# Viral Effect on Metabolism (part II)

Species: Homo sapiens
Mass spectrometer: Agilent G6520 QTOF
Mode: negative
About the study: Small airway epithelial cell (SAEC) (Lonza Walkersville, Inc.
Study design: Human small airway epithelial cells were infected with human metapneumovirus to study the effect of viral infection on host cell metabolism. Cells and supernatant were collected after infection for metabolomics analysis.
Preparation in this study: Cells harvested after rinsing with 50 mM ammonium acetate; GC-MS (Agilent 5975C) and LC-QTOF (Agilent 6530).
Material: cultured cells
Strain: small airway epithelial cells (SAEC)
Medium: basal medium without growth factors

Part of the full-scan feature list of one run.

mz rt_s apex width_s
638.952 821 4.3e3 10
204.913 823 8.2e3 79
202.054 827 4.2e3 81
122.969 828 6.5e3 69
249.025 832 5.8e3 86
138.942 833 9.0e3 81
275.123 836 1.2e4 11
274.103 842 5.2e3 13
416.269 845 8.2e3 82
220.887 845 5.5e3 77
459.310 853 6.2e3 83
449.289 853 4.4e3 105
489.278 856 4.6e3 15
447.273 860 4.6e3 90
176.045 866 1.7e4 176
581.368 866 8.1e3 275
390.253 867 6.0e3 273
285.046 868 6.4e3 83
175.044 869 1.3e5 175
253.021 871 7.5e3 82
366.013 879 1.5e4 20
350.040 879 1.2e4 22
689.069 881 4.2e3 13
328.058 882 9.8e4 18
344.031 882 5.7e4 18
143.046 882 1.2e4 15
177.042 882 8.2e3 140
381.987 882 5.2e3 21
306.076 883 1.3e6 13
272.088 883 4.8e4 15
651.114 883 2.8e4 12
254.077 883 7.4e3 15
228.098 883 7.4e3 17
635.140 884 4.9e4 13
673.096 884 1.4e4 14
657.122 884 1.3e4 14
128.036 884 1.0e4 15
260.088 884 5.1e3 15
160.008 884 4.9e3 14
613.159 884 4.6e3 11
